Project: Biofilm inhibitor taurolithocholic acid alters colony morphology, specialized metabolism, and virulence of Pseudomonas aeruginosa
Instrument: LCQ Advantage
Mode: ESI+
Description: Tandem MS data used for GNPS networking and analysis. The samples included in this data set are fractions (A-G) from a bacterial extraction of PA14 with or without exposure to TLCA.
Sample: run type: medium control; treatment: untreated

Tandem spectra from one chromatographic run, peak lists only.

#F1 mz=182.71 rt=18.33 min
strong (>30%): 182.82 164.77 122.82 154.64
medium (5-30%): 138.78 112.65 149.65 167.58 165.82
weak (<5%): 94.77 123.72 118.79 153.77 150.48 120.54 122.05 108.88 98.74

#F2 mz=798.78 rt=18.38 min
strong (>30%): 743.96 713.09 796.39
medium (5-30%): 798.91 590.00 426.33 765.27 761.40 493.18 779.48 412.88 666.90 722.08 756.35 737.89 651.17
weak (<5%): 765.87

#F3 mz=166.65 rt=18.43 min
strong (>30%): 166.90 148.82
medium (5-30%): 106.63 104.82 120.72 138.93 147.75 124.71 149.65 130.55 152.56
weak (<5%): 131.55 92.29 108.78

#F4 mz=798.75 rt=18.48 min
strong (>30%): 610.73 788.47 723.96 690.73 566.83 798.96 747.97
medium (5-30%): 503.73 779.56 589.66 326.59 668.56 737.80

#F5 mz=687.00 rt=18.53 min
strong (>30%): 430.71 431.77 429.79 428.80
medium (5-30%): 358.91 361.55 686.97 360.47 356.78 445.15 357.85 668.25 359.65 669.10 372.28 685.14
weak (<5%): 354.77 374.65

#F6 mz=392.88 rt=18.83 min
strong (>30%): 279.67 278.74 149.94 148.85 261.45 260.40
medium (5-30%): 167.66 166.58 259.42 280.63 258.26 113.59 112.81 150.84
weak (<5%): 180.23 111.79 193.88 168.57

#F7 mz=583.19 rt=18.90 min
strong (>30%): 582.95 412.89 526.94
medium (5-30%): 566.20 519.97 550.24 531.16 564.74 546.66 539.02 333.42 521.33 569.88 532.38 452.59 312.25 494.70
weak (<5%): 236.99

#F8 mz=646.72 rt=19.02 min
strong (>30%): 487.89 601.98 477.99 560.77 392.55 529.60
medium (5-30%): 627.20 570.64 535.46 505.89 545.49 628.01

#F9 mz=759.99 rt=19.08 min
strong (>30%): 298.48 503.71 502.75 299.61 429.75 504.76 428.78 300.48
medium (5-30%): 430.75 358.47 282.79 360.45 759.96 280.86 266.79 312.25 281.93 297.84

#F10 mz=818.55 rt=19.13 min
strong (>30%): 630.93 809.46 513.70 808.14 661.98 494.18 497.23 707.61 799.60
medium (5-30%): 416.61 705.32 427.59 589.77 715.74

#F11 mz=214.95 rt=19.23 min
strong (>30%): 214.83 196.47
medium (5-30%): 182.70 212.89 158.55 122.84 187.75 197.58 200.37 98.14 101.82
weak (<5%): 114.87 139.43 172.04 111.77 180.72 186.96 183.52

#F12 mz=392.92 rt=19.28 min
strong (>30%): 279.66 148.90 261.49 278.54 149.82
medium (5-30%): 166.64 260.65 167.59 280.70 260.05 259.33 150.68
weak (<5%): 148.28 112.05 356.83 168.56 262.25 258.09

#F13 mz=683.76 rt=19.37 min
strong (>30%): 428.73 358.37
medium (5-30%): 354.79 683.82
weak (<5%): 284.58 372.27 444.63 298.24 460.44 428.00

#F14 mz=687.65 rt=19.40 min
strong (>30%): 430.73 431.79 429.71 669.54 360.47
medium (5-30%): 428.73 358.95 357.86 286.72 356.16 355.26 449.05 653.69 446.82 687.51 356.90 503.33 300.72

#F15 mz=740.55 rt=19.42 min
strong (>30%): 698.82 528.37 731.45 582.01 613.91 703.69 680.08 349.75 582.83
medium (5-30%): 558.37 396.23 551.08 482.98 740.78

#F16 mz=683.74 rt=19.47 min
strong (>30%): 428.75
medium (5-30%): 358.51 354.79 683.97 357.80
weak (<5%): 298.64 460.43 446.47 488.57

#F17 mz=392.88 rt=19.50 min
strong (>30%): 279.67 148.88 278.67 261.41 149.91 260.58
medium (5-30%): 167.60 166.48 112.25 259.94 113.29 168.51
weak (<5%): 280.63 277.70 256.98 150.92 258.51 262.73

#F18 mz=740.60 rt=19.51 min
strong (>30%): 582.99 717.48 740.98 581.86 697.59 712.86
medium (5-30%): 534.73 723.68 511.14 349.52 723.03 580.20 548.67 719.87 519.15 497.02

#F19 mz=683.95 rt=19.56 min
strong (>30%): 428.74
medium (5-30%): 358.38 683.79 354.78
weak (<5%): 428.12 444.57 460.47 284.44 372.29

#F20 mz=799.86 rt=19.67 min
strong (>30%): 664.78 426.59 464.03 752.83 557.37 653.84 710.44 409.83 652.98 685.17
medium (5-30%): 800.02 577.93 637.36 614.47 667.78

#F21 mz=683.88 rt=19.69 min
strong (>30%): 428.74 358.41
medium (5-30%): 354.76 683.88
weak (<5%): 298.37 444.67 357.23 372.37

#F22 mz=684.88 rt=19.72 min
strong (>30%): 428.76 429.74
medium (5-30%): 358.41 359.45 354.70 684.86 666.60 355.81 444.85
weak (<5%): 284.46 264.81 461.35

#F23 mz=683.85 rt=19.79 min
strong (>30%): 428.74 358.39
medium (5-30%): 683.69 354.68
weak (<5%): 284.65 460.41 446.34 268.89 444.69

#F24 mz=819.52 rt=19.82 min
strong (>30%): 584.56 739.72 800.94 481.74 715.29
medium (5-30%): 617.39 402.26 705.50 589.86 637.67 775.12

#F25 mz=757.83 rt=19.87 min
strong (>30%): 502.61 298.46 428.74 358.45
medium (5-30%): 297.77 266.69 758.06 354.84 414.64 651.17 295.85 280.78 312.39 329.29 282.75 342.02 756.28 324.66

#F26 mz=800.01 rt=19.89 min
strong (>30%): 738.55 800.13 591.90 763.96 469.85 680.79 515.86
medium (5-30%): 665.08

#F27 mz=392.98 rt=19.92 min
strong (>30%): 279.68 148.88 261.41 278.64 149.80 260.44 166.61
medium (5-30%): 167.52 280.75 150.88 262.41 112.58 259.62 113.58
weak (<5%): 392.91 168.39 111.53 363.81

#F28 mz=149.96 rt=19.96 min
strong (>30%): 149.86
weak (<5%): 148.21 104.72 122.94 108.67 132.47 79.85

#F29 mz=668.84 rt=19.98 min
strong (>30%): 299.59 569.97 555.70 650.03 626.17 600.39 588.81
medium (5-30%): 398.48

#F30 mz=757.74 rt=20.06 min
strong (>30%): 502.62 298.45
medium (5-30%): 266.53 358.37 428.60 281.13 296.94 748.39 354.70 282.33 460.50 743.66 414.64 561.49
weak (<5%): 459.66 626.55 740.48 728.36

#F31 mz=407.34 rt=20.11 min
strong (>30%): 406.95 278.80 388.61
medium (5-30%): 400.85 165.49 348.80 166.67 350.80 220.96 398.24 347.68 332.35

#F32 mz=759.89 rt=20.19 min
strong (>30%): 298.43 503.74 502.74 504.70 299.50 429.80
medium (5-30%): 428.72 300.48 282.76 358.65 359.42 282.01 741.65 430.79 312.52 266.95 759.60 354.71

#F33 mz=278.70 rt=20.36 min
strong (>30%): 166.60 204.55 148.86 279.09
medium (5-30%): 115.92 260.42 174.52 220.86
weak (<5%): 232.45 203.24 261.69 208.24 264.41 122.76 235.97

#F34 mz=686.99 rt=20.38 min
strong (>30%): 430.80 429.87 431.78 686.75 428.89
medium (5-30%): 360.48 359.49 358.27 356.83 361.47 685.14 446.59 354.61 428.09 285.33 461.29
weak (<5%): 463.42 668.62

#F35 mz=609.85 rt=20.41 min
strong (>30%): 354.74
medium (5-30%): 609.76 370.59 372.45 298.71 386.50 284.56 238.56 576.45
weak (<5%): 266.59 592.35 297.95 414.58 236.38

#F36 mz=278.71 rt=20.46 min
strong (>30%): 204.51 166.46
medium (5-30%): 149.05 278.93 241.89 112.70 232.95 260.71
weak (<5%): 116.40 184.35 259.41 202.29 222.84 236.49 245.81 176.65 136.60 154.68

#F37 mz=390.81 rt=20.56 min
strong (>30%): 148.90 278.69 166.65 260.40
medium (5-30%): 278.08
weak (<5%): 112.50 259.46

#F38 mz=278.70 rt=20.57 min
strong (>30%): 166.67 204.28 148.72 278.57 260.22 248.05
medium (5-30%): 262.79 177.76 242.57 260.95 222.53 200.14 261.62 144.23 110.90 168.30 112.76

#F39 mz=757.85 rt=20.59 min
strong (>30%): 298.45 502.71 428.72
medium (5-30%): 358.29 312.45 354.76 280.77 266.75 296.48 282.35 344.57
weak (<5%): 414.71 740.45 372.47 662.13 445.06 756.31 757.68

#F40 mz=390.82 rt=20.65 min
strong (>30%): 148.87 278.65 166.57 260.39
medium (5-30%): 259.28
weak (<5%): 112.51 162.86 180.61 277.84

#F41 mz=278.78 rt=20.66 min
strong (>30%): 204.50
medium (5-30%): 166.66 278.83 260.56 148.77 249.88 250.58
weak (<5%): 112.29 261.35 202.22

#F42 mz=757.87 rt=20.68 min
strong (>30%): 502.66 298.52 428.72 358.48
medium (5-30%): 266.88 280.79 282.26 297.65 414.62 354.89 758.06 312.60 324.93 342.32
weak (<5%): 450.22 296.71 325.58 534.51

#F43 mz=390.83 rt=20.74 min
strong (>30%): 148.85 278.61 166.66
medium (5-30%): 260.24
weak (<5%): 112.53

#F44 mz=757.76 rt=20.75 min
strong (>30%): 298.43 502.69 428.68
medium (5-30%): 358.34 414.67 324.89 372.49 312.27 445.72 284.39 282.36
weak (<5%): 757.66 266.72 280.95 354.71 355.59 254.82 501.98

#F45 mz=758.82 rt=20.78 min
strong (>30%): 298.42 502.67
medium (5-30%): 428.66 503.69 280.83 299.47 358.52 740.54 297.29 429.70 354.77 284.49
weak (<5%): 282.64 267.09 357.87 344.51 312.58 285.58

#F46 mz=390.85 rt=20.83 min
strong (>30%): 148.86 278.65 166.68 260.33
weak (<5%): 165.97 112.59 277.67 162.79 259.49

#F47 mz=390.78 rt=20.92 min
strong (>30%): 148.86 278.64 166.65
medium (5-30%): 260.41 112.36 259.65

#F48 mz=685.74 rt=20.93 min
strong (>30%): 429.75 428.75
medium (5-30%): 430.70 358.50 355.85 359.50 354.85 684.04 445.48
weak (<5%): 667.50 360.45 446.37 564.48

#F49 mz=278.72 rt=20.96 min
strong (>30%): 204.59 260.74 148.87
medium (5-30%): 166.66 259.83 278.70 220.77 217.05 201.82
weak (<5%): 170.84 180.46 203.25 222.75 161.89

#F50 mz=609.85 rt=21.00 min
strong (>30%): 354.79
medium (5-30%): 609.72 370.77 386.39 372.52 298.53 592.46 284.59 354.12 576.59 238.46
weak (<5%): 266.83 542.62 299.52 268.83 385.10 312.56

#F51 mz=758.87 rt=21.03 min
strong (>30%): 502.69 298.50 428.71
medium (5-30%): 299.51 503.69 358.44 280.91 429.61 740.64 354.69 297.77 312.41 359.47
weak (<5%): 355.91 740.03 357.60 296.74 283.02

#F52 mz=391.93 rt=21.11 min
strong (>30%): 278.61 148.88 260.31
medium (5-30%): 166.64 112.54
weak (<5%): 279.69 111.67 180.49 149.80 259.29 162.96

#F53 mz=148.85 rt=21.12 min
strong (>30%): 148.88
medium (5-30%): 116.58 130.62 120.72
weak (<5%): 86.72 146.92 106.92 134.55 84.99

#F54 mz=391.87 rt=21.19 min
strong (>30%): 278.60 148.85 260.29 166.66
medium (5-30%): 112.52
weak (<5%): 258.99 180.75 279.66

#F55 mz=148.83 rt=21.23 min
strong (>30%): 148.83
medium (5-30%): 130.72 132.81
weak (<5%): 116.38 134.60 106.80 94.67 146.97 103.99 86.79

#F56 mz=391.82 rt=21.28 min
strong (>30%): 278.64 148.87 260.26
medium (5-30%): 166.67 112.60
weak (<5%): 258.81 162.85 277.95 149.83

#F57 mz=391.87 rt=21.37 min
strong (>30%): 278.63 148.85 260.34 166.63
medium (5-30%): 259.29 112.57
weak (<5%): 162.90 279.54 180.58

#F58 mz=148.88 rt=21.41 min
strong (>30%): 148.83
medium (5-30%): 120.70 134.39
weak (<5%): 116.52 130.23 135.30 146.21 92.95

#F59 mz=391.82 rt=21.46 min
strong (>30%): 278.66 148.86 260.32 166.70
medium (5-30%): 112.50 259.27 277.82
weak (<5%): 180.59

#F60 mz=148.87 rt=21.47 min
strong (>30%): 148.84
medium (5-30%): 116.51 147.03 130.51 104.75
weak (<5%): 85.76 72.37 106.87 122.73

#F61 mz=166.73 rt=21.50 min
strong (>30%): 166.77 148.71
medium (5-30%): 92.44 137.82 124.76 149.65 83.52
weak (<5%): 138.68 120.59 119.71 148.07 163.41 106.94

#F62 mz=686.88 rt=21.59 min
strong (>30%): 430.74 428.73 429.77
medium (5-30%): 431.81 668.48 360.54 354.84 358.70 359.69 446.52 462.43 355.70 361.57 356.77
weak (<5%): 357.96 374.66 490.71 251.09

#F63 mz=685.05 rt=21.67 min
strong (>30%): 429.79 428.79 684.85
medium (5-30%): 359.37 358.29 354.79 355.69 460.42
weak (<5%): 445.86 666.56 373.25 461.25 683.07 285.66 342.69 268.95 667.47 341.66

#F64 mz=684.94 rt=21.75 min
strong (>30%): 428.75 429.72
medium (5-30%): 684.84 358.30 359.33 355.78 354.67 461.45
weak (<5%): 238.35 444.68 460.65 667.68

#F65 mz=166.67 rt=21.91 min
strong (>30%): 166.82
medium (5-30%): 148.82 120.73 119.87 148.15 149.66
weak (<5%): 152.59 163.78 107.13 104.79 83.58 101.70 121.36 134.22 96.79 124.66

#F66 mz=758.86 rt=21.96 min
strong (>30%): 502.73 298.43 428.78
medium (5-30%): 503.74 358.41 299.52 280.89 429.76 740.54 312.44
weak (<5%): 266.76 296.85 444.81 757.11 446.55 355.72 518.46 282.84

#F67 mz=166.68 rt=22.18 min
strong (>30%): 166.74 148.79
medium (5-30%): 119.73 108.53 120.68 162.83 106.56 124.46
weak (<5%): 152.23 149.70 134.08

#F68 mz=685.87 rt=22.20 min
strong (>30%): 429.72 428.77 430.76
medium (5-30%): 358.58 355.82 359.76 357.88 360.59 667.33 356.88 685.76
weak (<5%): 461.01 373.34 298.63 354.93 651.46 448.30 461.99

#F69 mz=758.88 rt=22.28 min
strong (>30%): 298.47 502.72 428.77
medium (5-30%): 429.74 358.23 299.44 503.70 740.61 354.81 280.87 372.49 502.09 359.52 297.57 266.81
weak (<5%): 294.73 312.57 324.88

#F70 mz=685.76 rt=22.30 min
strong (>30%): 429.74 428.76
medium (5-30%): 430.78 359.54 358.43 354.74 355.81 298.69
weak (<5%): 445.67 360.53 387.33 284.59 372.46 685.82 446.39 356.80 461.27

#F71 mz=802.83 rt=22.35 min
strong (>30%): 766.48 402.72 645.60 726.80

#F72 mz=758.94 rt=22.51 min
strong (>30%): 502.72 298.43 428.80 503.77
medium (5-30%): 299.53 358.45 280.92 740.55 429.72 312.49 372.66 354.70
weak (<5%): 724.49 460.30 535.16 428.18 282.66 758.70

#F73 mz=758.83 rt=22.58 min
strong (>30%): 502.69 298.54 428.76
medium (5-30%): 503.78 280.86 312.55 354.71 358.30 429.78 299.45 740.53 297.88 296.74 359.49
weak (<5%): 284.81 414.61 372.35 534.49

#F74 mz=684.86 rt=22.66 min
strong (>30%): 428.73 429.75
medium (5-30%): 358.56 354.70 460.41 359.48 357.57
weak (<5%): 684.84 372.60 371.64 284.30 387.44 666.70
